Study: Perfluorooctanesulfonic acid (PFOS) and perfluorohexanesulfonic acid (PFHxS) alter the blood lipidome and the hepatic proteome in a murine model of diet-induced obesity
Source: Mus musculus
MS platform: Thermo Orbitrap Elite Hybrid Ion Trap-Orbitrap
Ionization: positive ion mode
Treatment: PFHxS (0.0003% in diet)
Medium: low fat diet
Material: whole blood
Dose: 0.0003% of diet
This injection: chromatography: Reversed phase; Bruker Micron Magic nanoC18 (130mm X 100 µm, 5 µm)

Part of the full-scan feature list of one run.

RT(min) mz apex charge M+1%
43.07 620.097 6.5e2 - -
43.07 1099.256 6.3e2 - -
43.09 927.267 4.3e3 1 53
43.09 397.117 7.5e2 - -
43.12 709.147 9.2e3 1 61
43.12 413.324 1.3e3 - -
43.12 619.097 9.7e2 - -
43.12 355.523 8.8e2 - -
43.12 1227.299 8.4e2 - -
43.12 837.195 7.0e2 - -
43.12 618.135 6.2e2 - -
43.12 427.074 5.6e2 - -
43.12 566.053 5.1e2 - -
43.18 469.080 1.2e4 1 25
43.18 443.104 7.7e2 - -
43.18 513.143 6.3e2 - -
43.18 836.236 6.1e2 - -
43.18 545.115 5.5e2 - -
43.18 354.539 5.5e2 - -
43.18 698.059 5.5e2 - -
43.21 352.340 7.7e3 1 23
43.21 447.099 3.6e3 1 33
43.21 409.115 2.0e3 - -
43.21 354.758 1.5e3 - -
43.21 387.275 7.1e2 - -
43.23 744.192 1.0e3 - -
43.23 935.220 8.0e2 - -
43.26 926.267 8.4e3 - -
43.26 877.197 3.8e3 - -
43.26 355.424 1.0e3 - -
43.26 354.762 7.5e2 - -
43.26 715.459 7.0e2 - -
43.26 825.555 6.9e2 - -
43.26 786.164 5.9e2 - -
43.29 847.537 1.2e3 - -
43.29 355.435 1.2e3 - -
43.29 355.404 9.7e2 - -
43.29 355.655 5.8e2 - -
43.29 1119.283 5.7e2 - -
43.32 417.040 5.4e3 - -
43.32 402.988 2.8e3 - -
43.32 354.609 1.5e3 - -
43.32 594.936 6.7e2 - -
43.32 576.160 6.6e2 - -
43.32 684.007 5.8e2 - -
43.32 640.073 5.5e2 - -
43.34 895.226 5.1e3 1 40
43.34 355.337 1.3e3 - -
43.34 354.674 1.3e3 - -
43.34 368.388 9.9e2 - -
43.34 355.555 7.6e2 - -
43.34 581.125 6.8e2 - -
43.37 803.511 1.2e3 - -
43.37 355.524 1.2e3 - -
43.37 355.455 1.1e3 - -
43.37 802.161 8.2e2 1 53
43.37 404.944 7.1e2 - -
43.37 626.038 5.9e2 - -
43.41 354.772 1.2e3 - -
43.41 354.791 1.1e3 - -
43.41 355.607 8.3e2 - -
43.41 354.543 7.4e2 - -
43.41 354.535 6.8e2 - -
43.43 354.600 1.1e3 - -
43.43 355.321 9.9e2 - -
43.43 1025.216 6.9e2 - -
43.43 356.503 5.6e2 - -
43.43 721.465 5.5e2 - -
43.45 374.102 1.2e3 - -
43.45 355.484 1.2e3 - -
43.45 383.044 1.1e3 - -
43.45 353.267 6.4e2 - -
43.45 743.979 6.4e2 - -
43.45 935.591 6.1e2 - -
43.45 765.492 5.1e2 - -
43.49 355.531 1.6e3 1 36
43.49 354.785 1.1e3 - -
43.49 355.402 8.3e2 - -
43.49 354.526 7.0e2 - -
43.49 355.696 6.3e2 - -
43.55 354.806 1.7e3 - -
43.55 355.469 1.3e3 1 37
43.55 355.407 1.1e3 - -
43.55 355.499 1.0e3 - -
43.60 354.675 1.7e3 - -
43.60 355.536 8.1e2 - -
43.60 719.491 6.1e2 - -
43.60 741.475 5.5e2 - -
43.64 355.412 1.3e3 - -
43.64 354.595 9.7e2 - -
43.64 355.613 7.7e2 - -
43.64 1221.345 6.3e2 - -
43.64 356.410 5.7e2 - -
43.69 897.225 7.4e2 - -
43.69 763.518 6.7e2 - -
43.69 596.136 6.5e2 - -
43.69 354.571 6.0e2 - -
43.69 675.464 5.7e2 - -
43.76 453.140 1.7e3 - -
43.76 355.344 1.5e3 - -
43.76 354.509 6.1e2 - -
43.81 653.141 3.5e3 - -
43.81 743.191 1.8e3 - -
43.81 878.196 1.4e3 - -
43.81 354.625 1.2e3 - -
43.81 354.579 8.6e2 - -
43.81 838.195 6.7e2 - -
43.81 352.958 5.8e2 - -
43.81 785.129 5.8e2 - -
43.81 670.174 5.7e2 - -
43.81 1024.238 5.4e2 - -
43.86 355.350 1.2e3 - -
43.86 355.489 1.2e3 - -
43.86 354.192 1.1e3 - -
43.86 906.258 7.9e2 - -
43.86 1099.256 7.8e2 - -
43.86 908.257 6.2e2 - -
43.91 543.099 1.1e4 1 39
43.91 483.132 3.4e3 1 32
43.91 385.235 1.5e3 1 42
43.91 614.178 1.4e3 - -
43.91 354.705 1.3e3 - -
43.91 354.724 1.3e3 - -
43.91 354.760 9.4e2 - -
43.91 617.116 7.2e2 - -
43.91 355.663 6.0e2 - -
43.91 565.566 5.9e2 - -
43.91 561.128 5.7e2 - -
43.91 861.162 5.6e2 - -
43.97 353.344 1.2e3 - -
43.97 355.390 1.1e3 3 48
43.97 354.733 1.1e3 - -
43.97 355.564 8.5e2 - -
43.97 801.161 8.4e2 - -
43.97 355.578 8.0e2 - -
43.97 397.117 7.9e2 - -
43.97 701.480 7.4e2 - -
43.97 951.197 6.6e2 - -
43.97 604.157 6.2e2 - -
44.00 354.612 1.3e3 - -
44.00 355.365 1.1e3 - -
44.00 619.134 9.6e2 - -
44.00 355.567 9.1e2 - -
44.00 354.556 7.9e2 - -
44.00 354.535 7.5e2 - -
44.00 524.115 7.1e2 - -
44.00 355.689 7.1e2 - -
44.00 1169.276 6.6e2 - -
44.00 414.063 6.3e2 - -
44.00 473.024 6.2e2 - -
44.02 612.180 9.2e3 - -
44.02 616.139 3.3e3 - -
44.02 355.426 1.7e3 - -
44.02 581.120 1.6e3 - -
44.02 354.712 1.0e3 - -
44.02 355.419 9.9e2 3 51
44.02 355.640 8.5e2 - -
44.02 970.244 6.8e2 - -
44.02 857.204 6.6e2 - -
44.02 745.506 6.6e2 - -
44.02 703.212 6.1e2 - -
44.02 355.710 5.2e2 - -
44.02 714.091 5.1e2 - -
44.06 354.589 1.5e3 - -
44.06 355.553 1.3e3 - -
44.06 354.620 1.2e3 - -
44.06 355.616 7.2e2 - -
44.08 374.102 1.6e3 1 38
44.08 355.494 1.4e3 - -
44.08 354.641 1.3e3 - -
44.08 859.164 8.2e2 - -
44.08 356.427 7.2e2 - -
44.08 355.771 5.1e2 - -
44.11 355.413 1.4e3 - -
44.11 354.575 1.2e3 - -
44.11 354.694 1.1e3 - -
44.11 354.713 1.1e3 - -
44.11 366.373 7.7e2 - -
44.11 355.648 6.2e2 - -
44.11 647.183 6.0e2 - -
44.11 355.703 5.6e2 - -
44.13 355.605 9.4e2 - -
44.13 582.121 6.5e2 - -
44.13 354.476 5.9e2 - -
44.17 615.138 6.8e3 - -
44.17 667.175 3.4e3 - -
44.17 434.086 1.5e3 - -
44.17 355.356 1.3e3 1 36
44.17 355.538 1.3e3 - -
44.17 860.165 5.2e2 - -
44.19 613.180 3.8e3 - -
44.19 354.564 8.9e2 - -
44.19 784.186 5.6e2 - -
44.22 617.136 2.2e3 - -
44.22 360.067 2.1e3 - -
44.22 397.274 1.6e3 - -
44.22 355.501 1.4e3 - -
44.22 669.172 1.3e3 - -
44.22 619.097 1.2e3 - -
44.22 355.808 6.1e2 - -
44.22 356.336 5.9e2 - -
44.22 754.175 5.7e2 - -
44.22 1119.281 5.2e2 - -
44.26 354.607 1.6e3 - -
44.26 355.541 1.3e3 - -
44.26 354.656 1.2e3 - -
44.26 457.350 9.3e2 - -
44.26 354.788 9.1e2 - -
44.26 413.324 8.9e2 - -
44.26 355.582 8.4e2 - -
44.26 501.375 8.4e2 - -
44.26 354.524 6.7e2 - -
44.26 734.568 5.6e2 - -
44.32 363.250 4.0e3 - -
44.32 354.645 1.5e3 - -
44.32 355.507 1.3e3 - -
44.32 354.725 1.0e3 - -
44.32 355.454 1.0e3 3 40
44.32 639.143 6.7e2 - -
44.32 545.401 6.0e2 - -
44.32 589.428 5.9e2 - -
44.37 628.194 7.7e3 1 49
44.37 355.518 1.6e3 - -
44.37 354.764 1.4e3 - -
44.37 354.616 1.4e3 - -
44.37 354.794 1.2e3 - -
44.37 354.630 9.7e2 - -
44.37 355.609 9.3e2 - -
44.37 355.430 8.6e2 - -
44.37 354.529 6.4e2 - -
44.39 354.807 1.8e3 - -
44.39 355.469 1.4e3 - -
44.39 354.677 1.4e3 - -
44.39 355.595 9.5e2 - -
44.39 355.462 9.4e2 - -
44.39 354.479 6.1e2 - -
44.41 374.097 5.3e3 1 14
44.41 373.104 4.1e3 - -
44.41 375.095 2.1e3 - -
44.41 354.667 1.7e3 1 37
44.41 354.636 1.4e3 - -
44.41 355.473 1.4e3 - -
44.41 355.439 1.1e3 - -
44.41 354.708 1.1e3 - -
44.41 354.610 1.1e3 - -
44.41 355.666 1.0e3 - -
44.41 354.584 9.6e2 - -
44.41 649.123 9.2e2 - -
44.41 354.756 7.5e2 - -
44.45 389.112 2.6e3 - -
44.45 355.511 1.4e3 - -
44.45 355.361 1.0e3 - -
44.45 355.588 8.3e2 - -
44.45 355.550 7.9e2 - -
44.45 355.634 7.5e2 - -
44.53 355.448 1.6e3 - -
44.53 354.689 1.5e3 - -
44.53 354.783 1.2e3 - -
44.53 355.384 1.2e3 - -
44.53 354.662 1.1e3 - -
44.53 355.344 1.0e3 - -
44.59 559.131 8.8e2 - -
44.59 873.553 7.3e2 - -
44.59 917.580 7.2e2 - -
44.66 403.963 6.7e3 - -
44.66 786.599 5.9e3 1 51
44.66 527.158 4.3e3 1 37
44.66 782.568 3.3e3 - -
44.66 788.616 3.2e3 1 60
44.66 608.988 2.9e3 - -
44.66 603.156 2.4e3 - -
44.66 758.568 1.9e3 1 62
44.66 683.007 1.5e3 - -
44.66 565.566 1.4e3 - -
44.66 495.265 1.4e3 - -
44.66 619.134 1.3e3 - -
44.66 368.388 1.3e3 - -
44.66 829.527 1.1e3 - -
44.66 647.183 1.0e3 - -
44.66 1169.275 1.0e3 - -
44.66 734.568 9.7e2 - -
44.66 663.159 9.1e2 - -
44.66 785.501 8.2e2 - -
44.66 808.583 7.7e2 - -
44.66 577.518 6.2e2 - -
44.66 384.987 6.1e2 - -
44.66 851.570 5.8e2 - -
44.73 418.996 1.4e4 - -
44.73 417.039 6.4e3 - -
44.73 623.040 6.1e3 1 47
44.73 483.132 5.9e3 1 31
44.73 420.992 3.0e3 - -
44.73 1333.345 1.8e3 - -
44.73 837.194 1.7e3 - -
44.73 857.205 1.6e3 1 51
44.73 493.049 1.5e3 - -
44.73 712.111 1.5e3 1 73
44.73 610.985 1.3e3 - -
44.73 713.090 1.3e3 1 73
44.73 753.173 1.1e3 1 60
44.73 671.433 8.6e2 - -
44.73 1299.319 8.2e2 1 72
44.73 355.560 7.9e2 - -
44.73 553.017 7.4e2 - -
44.73 433.064 7.3e2 - -
44.73 685.004 6.0e2 - -
44.73 367.336 5.8e2 - -
44.81 637.092 1.1e4 1 55
44.81 799.181 1.0e4 1 75
44.81 833.239 7.8e3 - -
44.81 653.124 7.8e3 1 51
44.81 1259.326 7.5e3 1 120
44.81 447.099 4.4e3 - -
44.81 469.117 4.4e3 1 23
44.81 876.199 4.1e3 1 42
44.81 1095.257 3.9e3 1 102
44.81 693.116 3.2e3 1 55
44.81 835.237 3.1e3 - -
44.81 1079.261 2.9e3 1 62
44.81 1021.238 2.9e3 1 86
44.81 595.136 2.9e3 - -
44.81 1334.345 2.8e3 - -
44.81 697.058 2.6e3 1 47
44.81 639.628 2.4e3 1 58
44.81 566.071 2.4e3 - -
44.81 726.163 1.9e3 - -
44.81 1073.307 1.9e3 - -
44.81 1222.343 1.8e3 1 64
44.81 576.159 1.8e3 - -
44.81 778.211 1.5e3 1 58
44.81 1337.341 1.4e3 - -
44.81 397.117 1.4e3 - -
44.81 1024.215 1.4e3 1 73
44.81 949.197 1.3e3 1 80
44.81 850.250 1.3e3 1 48
44.81 801.161 1.2e3 - -
44.81 715.459 1.1e3 - -
44.81 562.144 1.1e3 - -
44.81 928.266 9.8e2 - -
44.81 1247.273 8.5e2 1 63
44.81 779.506 8.2e2 - -
44.81 1171.254 8.0e2 - -
44.81 757.493 7.5e2 - -
44.81 787.108 7.1e2 - -
44.81 728.161 5.9e2 - -
44.89 685.186 3.4e3 - -
44.89 571.184 1.6e3 - -
44.89 506.086 1.5e3 - -
44.89 1023.215 1.2e3 - -
44.89 982.256 1.1e3 1 94
44.89 1172.254 1.0e3 1 114
44.89 825.556 9.6e2 - -
44.89 781.530 8.8e2 - -
44.89 1230.297 8.4e2 - -
44.89 1171.276 7.2e2 - -
44.89 403.018 6.8e2 - -
44.89 1193.300 6.5e2 - -
44.89 735.480 5.8e2 - -
44.89 640.072 5.5e2 - -
44.92 803.511 1.7e3 1 57
44.92 759.485 1.7e3 1 48
44.92 847.537 1.4e3 1 56
44.92 363.029 9.6e2 - -
44.92 737.503 5.8e2 - -
44.97 355.340 6.5e2 3 73
44.97 429.582 6.0e2 - -
45.00 355.494 9.0e2 - -
45.00 869.582 7.6e2 - -
45.00 354.761 6.9e2 - -
45.00 355.408 6.3e2 - -
45.00 428.562 5.9e2 - -
45.04 402.988 1.9e3 - -
45.04 355.453 7.4e2 - -
45.04 429.601 6.6e2 - -
45.04 354.588 5.8e2 - -
45.09 705.210 4.0e3 - -
45.09 463.130 2.4e3 1 27
45.09 355.519 9.0e2 - -
45.09 355.354 7.4e2 - -
45.09 656.140 6.4e2 - -
45.11 891.564 1.3e3 - -
45.11 355.467 9.6e2 - -
45.11 374.102 9.1e2 - -
45.11 383.044 8.9e2 - -
45.11 354.691 7.9e2 - -
45.11 491.034 7.7e2 - -
45.14 355.458 8.0e2 - -
45.14 935.590 7.7e2 - -
45.14 354.654 6.5e2 - -
45.14 428.581 5.5e2 - -
45.16 354.725 6.8e2 - -
45.18 712.163 3.9e3 - -
45.22 355.477 9.1e2 - -
45.22 354.819 8.7e2 - -
45.22 1173.253 7.9e2 - -
45.22 618.119 7.7e2 - -
45.22 355.359 7.6e2 - -
45.22 354.596 7.6e2 - -
45.22 631.438 6.8e2 - -
45.22 631.352 6.3e2 - -
